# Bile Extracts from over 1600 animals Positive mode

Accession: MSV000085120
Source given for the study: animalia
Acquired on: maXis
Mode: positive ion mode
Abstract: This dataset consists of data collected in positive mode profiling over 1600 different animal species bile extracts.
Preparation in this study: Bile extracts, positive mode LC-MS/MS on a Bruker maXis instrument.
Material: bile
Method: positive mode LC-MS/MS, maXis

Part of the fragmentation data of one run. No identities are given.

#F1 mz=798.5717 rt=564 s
782.5645 8
749.5131 10
739.4870 10
737.4983 7
626.5226 7
625.5133 14
616.4921 6
615.4973 21
613.5063 6
603.5262 6
599.4932 7
185.0753 7
184.0720 100
146.9813 58

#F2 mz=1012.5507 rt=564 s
876.5725 9
810.5952 16
810.5205 7
809.5862 58
808.5775 100
782.5770 9
750.5201 11
749.5078 28
626.5229 13
625.5263 18
603.5514 10
226.9467 5
184.0729 10
146.9818 19

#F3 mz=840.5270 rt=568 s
809.5853 12
808.5842 13
808.5049 11
783.5535 27
782.5677 75
749.5210 13
724.4986 18
723.4993 52
723.4418 12
625.5060 21
599.4827 34
577.5228 31
184.0725 55
146.9838 100

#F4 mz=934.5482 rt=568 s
810.5916 21
809.5958 53
809.4970 11
808.5790 100
796.6099 13
796.5766 13
782.5396 11
750.5213 28
749.5085 39
672.6359 11
625.5207 38
603.5349 21
216.9268 13
146.9810 78

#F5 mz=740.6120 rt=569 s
674.6329 16
673.6385 54
672.6263 100
672.4515 3
603.5482 4
184.0674 4
164.0130 4

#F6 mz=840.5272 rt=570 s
808.5908 10
783.5460 20
782.5721 57
749.5148 10
723.5001 35
723.4506 12
672.6256 10
626.5251 9
600.5018 17
599.5062 26
599.4451 18
577.5191 16
184.0751 44
146.9824 100

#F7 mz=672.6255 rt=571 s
672.6236 100
672.4721 4
672.4163 2
672.3573 1

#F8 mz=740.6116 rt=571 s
674.6367 9
673.6318 49
672.6241 100
672.5363 14
672.4898 7
164.0098 4

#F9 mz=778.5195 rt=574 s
723.4927 49
721.4774 9
599.5007 65
598.4896 4
597.4865 13
595.4683 5
577.5170 36
575.5000 5
467.2518 6
265.2504 5
239.2366 5
184.0722 42
164.9930 4
146.9813 100

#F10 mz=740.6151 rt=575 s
674.6292 13
673.6230 43
673.5229 4
672.6262 100

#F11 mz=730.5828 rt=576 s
726.5593 3
674.6494 3
673.6317 26
672.6268 68
591.5417 3
265.2515 4
185.0723 6
184.0721 100
172.1023 3
125.0005 6

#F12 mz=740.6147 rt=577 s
674.6239 13
673.6331 45
672.6222 100
672.4517 3
146.9843 4

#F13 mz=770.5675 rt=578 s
768.5245 6
712.4645 5
711.4933 5
711.4460 7
629.5342 11
599.5056 4
587.5004 11
492.3482 5
239.2408 5
184.0725 100
184.0379 11
184.0022 4
164.0092 7
146.9801 30

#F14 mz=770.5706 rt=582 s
768.4879 6
711.4686 10
631.5555 5
604.5496 5
587.4918 15
586.4785 5
577.4509 5
566.5348 7
565.5346 15
563.4933 5
310.2862 5
188.0154 7
184.0742 100
146.9798 55

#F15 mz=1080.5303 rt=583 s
811.6083 9
810.5934 21
809.5846 55
809.5300 24
808.5837 100
782.5459 13
750.5432 9
750.5005 14
749.5195 26
749.4697 10
625.5054 16
226.9526 32
184.0704 13
146.9822 22

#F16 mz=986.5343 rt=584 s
984.7408 7
809.5538 8
808.6056 18
808.5322 10
784.5754 14
783.5862 36
782.5690 100
723.4927 30
723.4499 12
625.5137 14
600.5110 7
599.5003 12
599.4521 11
146.9830 40

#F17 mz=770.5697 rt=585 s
768.5400 11
712.5239 5
711.5217 13
711.4723 6
629.5634 5
603.5388 5
587.5089 13
585.4923 6
565.5131 11
341.3063 5
239.2343 5
184.0724 100
173.1351 5
146.9818 74

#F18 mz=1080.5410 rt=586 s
810.5856 11
809.5889 41
809.5226 18
808.5771 100
808.4551 8
782.5001 8
749.5117 19
672.6168 8
625.5095 14
294.9323 12
226.9455 29
184.0778 7
158.9643 8
146.9778 18

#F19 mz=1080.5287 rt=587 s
810.5908 10
809.5932 68
809.4365 9
808.5789 100
782.5485 10
750.5192 19
749.5095 16
723.4692 11
626.5404 10
625.5106 17
362.9291 11
226.9506 42
158.9601 9
146.9814 15

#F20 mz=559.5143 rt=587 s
559.5192 100
377.2128 3

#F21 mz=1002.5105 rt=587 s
810.5734 10
809.5945 35
809.5491 27
808.5812 100
782.5726 12
750.5289 10
749.4986 28
626.4671 10
625.5053 16
603.5315 16
226.9487 16
216.9206 27
146.9777 22
146.9486 11

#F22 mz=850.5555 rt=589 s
784.5852 13
783.5724 46
783.4901 10
782.5677 100
724.4995 22
723.4872 51
601.4803 6
600.5043 16
599.4961 43
597.4934 7
578.5237 13
577.5184 30
184.0729 5
146.9812 87

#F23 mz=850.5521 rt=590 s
784.5670 13
783.5678 46
782.5660 100
782.4648 12
781.5633 7
780.5585 10
725.4842 8
724.4962 19
723.4828 49
600.5052 27
599.5004 39
577.5212 15
577.4730 8
146.9812 95

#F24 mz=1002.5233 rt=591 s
810.5909 26
809.5914 44
808.5801 100
808.4736 12
783.5734 10
782.5575 15
750.5257 19
749.5050 33
723.5065 11
625.5113 18
603.5370 11
226.9496 14
216.9239 11
146.9816 21

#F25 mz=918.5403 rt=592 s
808.5992 15
784.5876 11
783.5843 46
783.5549 46
782.5616 100
724.4944 23
723.4974 51
601.5181 11
600.4967 27
599.4960 49
577.5151 24
257.1290 9
184.0738 16
146.9811 74

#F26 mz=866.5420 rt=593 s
810.5897 11
809.5876 39
808.5842 100
798.5593 10
796.5792 12
750.5084 15
749.5078 54
626.5329 14
626.4995 11
625.5112 46
603.5234 12
216.9280 11
200.1254 11
146.9824 78

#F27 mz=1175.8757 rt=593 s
810.6035 22
809.5994 26
808.5822 100
786.6012 14
784.5798 11
783.5527 28
783.4758 13
782.5595 62
749.5160 19
724.5123 11
723.4885 18
625.4985 13
184.0733 94
146.9808 26

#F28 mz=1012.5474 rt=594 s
810.5608 10
809.5829 36
808.5780 100
782.5666 6
751.5178 6
750.5053 18
749.4968 19
686.4357 9
685.4376 22
626.5255 7
625.5113 16
603.5415 6
226.9497 18
146.9809 23

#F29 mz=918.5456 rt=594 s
784.5950 16
784.5603 20
783.5772 54
783.5379 25
782.5640 100
782.4642 19
724.4892 13
723.4904 38
600.5032 19
599.5087 43
577.5078 19
257.1319 39
255.1577 14
146.9801 92

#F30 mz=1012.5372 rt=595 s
876.5856 9
810.5941 18
809.5914 53
808.5820 100
782.5864 7
750.5147 14
749.5150 29
686.4557 11
685.4308 14
626.5404 5
625.5075 20
603.5320 5
226.9473 8
146.9797 17

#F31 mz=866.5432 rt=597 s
810.5829 20
809.5870 39
809.5043 12
808.5786 100
796.5786 14
751.5148 13
750.5186 19
749.5077 34
626.5084 18
625.5157 40
614.5059 8
604.5172 9
603.5292 14
146.9785 96

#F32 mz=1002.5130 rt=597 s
810.6228 13
809.5840 79
808.5826 100
806.5691 12
783.5755 10
782.5609 24
750.5357 17
750.4809 13
749.5086 31
723.5032 13
625.5040 23
625.4577 10
226.9501 11
146.9801 28

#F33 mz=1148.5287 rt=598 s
877.5676 7
876.5673 8
810.5908 11
809.5840 49
808.5836 100
808.4333 7
783.5706 7
782.5751 20
750.5042 10
749.5107 10
626.5136 7
625.5076 7
184.0664 11
146.9767 8

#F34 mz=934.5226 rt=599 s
810.6131 15
809.5770 37
808.5811 100
782.5502 35
750.5106 26
749.5115 52
739.4935 11
723.4647 14
626.5117 27
625.5096 58
604.5509 12
603.5341 23
184.0724 10
146.9820 63

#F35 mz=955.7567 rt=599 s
955.7566 100
810.5978 11
809.5854 12
809.5154 12
808.5730 20
784.5485 10
782.5597 15
750.4870 11
749.5130 25
685.4445 11
657.5002 17
226.9526 13
184.0709 15
146.9792 13

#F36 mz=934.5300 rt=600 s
810.6007 14
810.5216 11
809.5886 41
808.5872 100
796.5822 12
782.5609 16
750.4947 21
749.5054 43
626.5017 14
625.5254 42
603.5353 14
216.9281 13
184.0760 14
146.9807 89

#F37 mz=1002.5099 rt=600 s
866.5302 12
810.5980 9
810.5259 8
809.5869 52
809.5197 15
808.5874 100
783.5778 8
782.5646 13
750.5278 8
749.5038 33
626.4756 8
625.5256 20
216.9231 9
146.9813 14

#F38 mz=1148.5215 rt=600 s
877.5622 7
876.5494 13
810.5833 11
809.5951 41
808.5904 100
808.4749 16
808.3389 6
782.5662 10
782.5073 7
750.5071 10
749.5010 31
723.4791 8
226.9501 6
146.9812 12

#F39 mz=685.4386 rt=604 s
685.4356 100
683.5850 3
683.4067 3
617.4950 6
616.5052 14
615.5065 43
375.2675 3
338.2711 3
313.2685 4
135.0073 3

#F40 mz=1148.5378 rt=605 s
945.5662 6
876.6064 12
876.5172 6
810.5954 16
809.5873 50
808.5847 100
808.4709 11
806.5775 6
783.5670 7
782.5228 8
782.4686 7
749.5176 15
625.5318 14
184.0711 13

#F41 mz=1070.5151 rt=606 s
810.5978 16
809.5993 48
809.4688 12
808.5903 100
808.4586 7
783.5767 15
782.5780 34
750.5243 9
749.5142 22
723.5034 8
626.5307 9
625.5100 11
226.9566 7
146.9812 18

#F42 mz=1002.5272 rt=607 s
866.5840 11
810.6068 15
809.5889 47
808.5954 100
808.5258 37
782.5838 36
749.5216 37
737.5052 11
723.4894 11
626.5608 12
625.5213 33
625.4555 11
603.5436 10
146.9843 19

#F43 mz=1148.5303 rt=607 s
877.5906 12
876.5794 13
810.5795 9
810.5439 8
809.5947 56
809.4935 8
808.5912 100
783.5599 9
782.5652 15
749.4824 10
626.5302 9
625.5219 11
184.0683 8
146.9809 8

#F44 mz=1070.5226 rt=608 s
810.6154 10
809.5944 32
809.4973 11
808.5906 100
808.4683 13
796.5676 13
783.5843 16
782.5780 29
750.5089 14
749.5101 29
723.5109 12
625.5219 14
226.9550 10
146.9832 20

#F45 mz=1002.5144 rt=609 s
867.5438 8
810.5972 7
809.5929 41
809.4936 11
808.5837 100
782.5710 31
750.5071 13
749.4958 22
749.4164 7
723.5056 10
626.5294 8
625.5250 21
599.5033 9
146.9801 28

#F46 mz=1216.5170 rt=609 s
944.5666 6
877.5829 9
877.5235 5
876.5795 12
810.5930 13
809.5884 35
808.5856 100
796.5811 10
783.5606 10
782.5746 14
782.4156 6
750.5044 8
749.5118 20
146.9825 5

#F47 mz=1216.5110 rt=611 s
877.5132 7
876.5726 19
850.5480 6
810.5840 12
809.5897 40
809.5626 33
808.5820 100
808.4746 17
783.5759 9
782.5589 35
780.5409 5
749.4865 10
626.5322 5
625.5159 9

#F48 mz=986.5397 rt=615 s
809.5880 10
808.5878 25
784.5750 22
783.5764 43
782.5712 100
780.5236 12
749.5134 12
724.5027 17
723.4875 47
723.4454 15
600.5106 11
599.4904 11
577.5313 10
146.9816 49

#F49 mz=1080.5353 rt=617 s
878.5797 6
876.5361 6
810.5918 19
809.5834 61
809.4024 5
808.5864 100
808.4111 7
783.5646 5
782.5621 6
750.5018 13
749.5117 21
625.5193 16
603.5334 5
146.9806 19

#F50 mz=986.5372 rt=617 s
809.5638 8
808.5896 16
784.5461 10
783.5703 53
783.4335 9
782.5688 100
782.4321 13
780.5457 10
749.5055 8
724.4915 16
723.4887 23
600.5022 8
599.4849 13
146.9794 42

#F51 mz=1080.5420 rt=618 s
944.5378 5
876.5586 5
810.6015 8
810.5749 8
810.5118 6
809.5861 45
808.5865 100
782.5660 9
750.5204 12
749.5050 15
626.4932 6
625.5125 15
184.0760 6
146.9802 11

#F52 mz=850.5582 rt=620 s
784.5670 14
783.5762 65
783.4452 10
782.5671 100
782.4678 16
780.5475 8
724.4884 25
723.4949 66
600.5109 21
599.4988 41
599.4176 7
578.5149 8
577.5165 25
146.9828 89

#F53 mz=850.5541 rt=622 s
784.5676 17
783.5772 39
782.5678 100
782.4091 8
780.5632 11
724.5002 21
723.4968 55
718.6570 7
600.4904 18
599.5019 38
599.4191 7
578.5231 14
577.5017 17
146.9824 66

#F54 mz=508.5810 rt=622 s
508.5746 100
289.1583 5

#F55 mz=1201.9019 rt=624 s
877.5813 6
876.4866 8
811.5563 11
810.5929 17
810.5560 15
809.5873 53
808.5893 100
808.5372 35
808.4188 6
782.5883 19
782.5498 23
780.5723 8
750.5097 9
749.5020 7

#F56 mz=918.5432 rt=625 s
808.5763 10
784.5737 14
783.5713 36
782.5670 100
782.4147 9
780.5547 9
724.5000 25
723.4830 31
600.4953 9
599.4950 28
577.5229 16
226.9442 9
158.9660 10
146.9809 54

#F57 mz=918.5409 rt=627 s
808.5981 9
784.5860 13
783.5631 47
782.5701 100
782.4382 9
780.5527 10
724.5006 23
723.4961 37
601.5161 9
600.4981 17
599.5025 51
578.5084 10
577.5205 25
146.9814 67

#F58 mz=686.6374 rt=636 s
686.6392 100
684.6327 4
617.5083 13
321.2250 4

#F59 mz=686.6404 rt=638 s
686.6451 100
618.5239 5
617.5085 12
617.4379 4
616.5739 9
616.5291 4
319.1991 4
168.1079 3
125.0810 3

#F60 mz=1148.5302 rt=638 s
1012.5614 6
945.5695 8
944.5955 7
877.5812 28
876.5688 24
810.5906 27
810.5076 7
809.5906 42
808.5810 100
805.5696 7
783.5773 8
782.5671 12
750.5099 6
749.5031 5

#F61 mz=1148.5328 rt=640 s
876.5803 13
876.5245 10
810.6111 20
809.5843 59
809.4510 8
808.5859 100
808.4626 10
783.5594 5
782.5850 14
750.4977 10
749.5112 20
625.5034 7
146.9838 17
146.9604 5

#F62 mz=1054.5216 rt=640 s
810.5967 11
809.6017 15
808.5826 32
784.5747 15
783.5799 57
782.5812 100
782.4508 12
780.5546 10
778.5372 10
749.5154 14
724.5003 12
723.5102 17
723.4822 14
146.9793 24

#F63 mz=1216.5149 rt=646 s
877.5843 7
876.5953 16
834.6155 11
810.5674 13
809.5844 58
809.5157 15
808.5814 100
783.5518 16
782.5675 20
750.4938 10
749.5183 11
749.3780 8
625.4990 11
146.9807 18

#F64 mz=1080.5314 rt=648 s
877.5719 5
876.5616 5
810.5931 15
809.5884 43
808.5822 100
783.5601 4
782.5620 5
750.5255 12
749.5060 23
749.3892 4
626.5258 4
625.5030 8
625.4603 4
146.9845 16

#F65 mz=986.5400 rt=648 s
809.5820 12
808.5804 14
784.5614 14
783.5697 55
782.5645 100
782.4688 17
780.5613 16
724.5037 16
723.4957 40
600.4959 10
599.4918 23
226.9438 16
184.0775 12
146.9831 43

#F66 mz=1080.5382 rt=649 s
945.5702 8
944.5409 7
878.5646 6
877.5825 9
876.5662 28
810.5852 10
809.5870 49
808.5842 100
808.4333 9
808.3315 5
783.5686 5
782.5515 7
750.5160 6
749.4782 8

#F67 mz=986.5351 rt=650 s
850.5571 10
809.5828 7
808.5792 10
784.5801 10
783.5657 48
782.5704 100
781.5399 7
724.4864 20
723.4995 21
600.5016 10
599.5029 17
226.9518 10
184.0735 9
146.9832 37

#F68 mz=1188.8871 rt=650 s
876.5833 7
851.5496 18
850.5515 11
810.5973 20
809.5916 56
808.5806 100
808.4531 10
786.5921 15
784.5646 10
783.5729 29
783.5104 17
782.5617 54
749.5203 16
184.0727 20

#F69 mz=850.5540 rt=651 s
784.5696 17
783.5666 44
783.4611 8
782.5594 97
780.5424 11
724.4952 30
723.4894 73
601.5046 9
600.5044 39
599.5024 46
578.5190 10
577.5146 34
164.9911 12
146.9806 100

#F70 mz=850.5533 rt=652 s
784.5800 9
783.5710 36
782.5684 55
780.5462 8
724.4968 12
723.4854 42
600.5011 14
599.4972 44
598.4784 6
597.4912 6
578.5200 8
577.5199 22
577.4574 6
146.9805 100

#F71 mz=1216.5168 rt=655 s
877.5949 14
876.5712 13
836.6130 9
834.6047 10
810.5915 15
810.5499 9
809.5877 55
809.4673 5
808.5762 100
808.4523 7
782.5771 9
750.5148 8
749.5054 6
625.5220 7

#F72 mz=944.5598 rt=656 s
811.5886 4
810.5835 13
809.5828 39
808.5795 100
751.5002 5
750.5104 23
749.5131 41
627.5157 4
626.5154 21
625.5114 39
604.5392 9
603.5348 11
226.9534 3
146.9819 54

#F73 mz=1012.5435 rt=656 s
876.5746 5
810.5822 19
809.5875 52
809.4314 6
808.5829 100
808.4072 5
782.5676 5
751.5121 5
750.5148 11
749.5077 37
626.5206 12
625.5052 11
603.5223 6
146.9793 14

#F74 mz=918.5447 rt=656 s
808.5840 8
784.5667 20
783.5637 49
782.5681 100
780.5610 8
724.4920 28
723.4933 65
600.4744 19
599.4957 47
578.4972 8
577.5161 16
577.4679 7
265.2563 7
146.9818 74

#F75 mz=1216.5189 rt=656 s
877.5770 9
876.5563 17
810.6042 12
810.5500 11
809.5831 43
809.5255 19
808.5855 100
784.5528 8
783.5888 9
782.5628 17
750.5177 14
749.5009 14
625.5253 12
146.9835 27

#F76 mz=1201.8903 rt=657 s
944.5729 9
876.5914 8
850.5693 10
810.5975 9
810.5282 9
809.5898 47
808.5774 100
808.4846 14
783.5652 11
782.5714 21
782.5215 14
750.5190 9
749.5105 12
184.0704 11

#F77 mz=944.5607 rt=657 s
810.5862 12
809.5888 53
808.5828 100
751.5215 4
750.5184 20
750.4390 3
749.5065 39
626.5186 20
625.5226 38
625.4021 4
604.5420 4
603.5364 10
465.2379 4
146.9815 48

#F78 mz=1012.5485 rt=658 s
877.5718 6
876.5847 5
811.5817 5
810.5985 10
809.5884 53
808.5883 100
808.4147 4
782.5588 5
750.5134 13
749.5085 23
626.5091 10
625.5137 15
603.5426 5
146.9796 27

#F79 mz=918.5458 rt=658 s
808.5988 6
784.5702 9
783.5744 51
782.5691 100
782.4313 10
724.5136 14
724.4453 10
723.4933 38
600.5007 10
599.5045 33
599.4445 7
578.5283 9
577.5190 18
146.9809 51

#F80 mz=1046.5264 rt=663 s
944.5380 9
877.5580 10
876.5703 30
876.5052 8
811.5792 8
810.5728 9
809.5738 51
809.5054 13
808.5792 100
808.4299 11
782.5682 21
430.9078 12
362.9223 8
226.9509 14

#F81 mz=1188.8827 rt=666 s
810.5997 20
809.6015 42
808.5866 100
808.4924 17
787.5941 14
786.6115 12
783.5634 32
782.5624 72
750.5128 15
749.5096 17
723.4797 12
625.5186 13
184.0738 53
146.9837 15

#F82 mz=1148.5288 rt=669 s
877.5735 9
876.5839 11
850.5355 6
810.5909 17
809.5906 37
808.5869 100
808.3817 6
782.5737 14
750.4989 9
749.5190 18
625.5109 7
226.9511 9
184.0722 5
146.9741 11

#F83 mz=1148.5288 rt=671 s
877.5735 11
876.5656 14
810.5761 9
810.5192 7
809.5906 66
809.4977 7
809.4113 6
808.5814 100
808.3908 7
783.5710 10
782.5698 14
749.5142 24
625.5246 8
146.9825 6

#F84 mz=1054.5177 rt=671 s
809.5865 14
808.5892 28
784.5961 16
783.5660 49
783.5056 11
783.4269 9
782.5629 100
782.4532 15
780.5359 11
724.4714 12
723.5196 17
599.4941 13
226.9431 16
146.9794 27

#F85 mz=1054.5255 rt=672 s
834.6033 7
810.5876 9
809.5898 15
808.5770 13
808.5274 7
784.5604 8
783.5782 28
782.5594 100
780.5443 14
723.4634 18
600.4946 9
599.5199 8
226.9439 12
146.9788 25

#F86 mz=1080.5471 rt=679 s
878.5928 4
877.6113 4
876.5902 9
810.5969 13
809.6003 47
809.4966 7
808.5910 100
782.5869 6
750.5224 9
749.5129 15
749.4175 4
626.5117 4
625.5240 13
146.9810 12

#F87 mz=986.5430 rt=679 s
809.5931 11
808.5917 17
784.5812 21
783.5813 65
782.5754 100
782.3080 11
780.5482 9
749.5178 9
724.5136 16
724.4702 13
723.5064 33
600.5055 12
599.5073 32
146.9875 31

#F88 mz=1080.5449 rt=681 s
877.5790 5
876.5677 5
811.6011 6
810.5980 12
810.5462 10
809.5911 51
809.5306 13
808.5885 100
782.5779 6
750.5209 9
749.5153 18
626.5019 5
625.5138 8
146.9834 20

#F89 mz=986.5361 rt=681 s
809.5977 11
808.5793 17
784.5508 9
783.5695 50
782.5723 100
782.4750 11
780.5522 10
749.5126 11
724.5009 16
723.4900 31
600.5162 10
599.5069 19
577.5148 9
146.9812 28

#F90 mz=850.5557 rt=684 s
784.5691 10
783.5698 35
782.5657 62
780.5652 6
724.4908 20
723.4932 48
721.4806 8
600.4984 20
599.4990 37
599.3257 5
578.5248 6
577.5231 21
164.9927 5
146.9817 100

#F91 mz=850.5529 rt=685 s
784.5762 12
783.5673 46
783.4229 6
782.5685 83
781.5630 9
725.5071 7
724.4927 17
723.4974 62
601.5146 6
600.5056 27
599.5043 47
578.5194 13
577.5135 25
146.9818 100
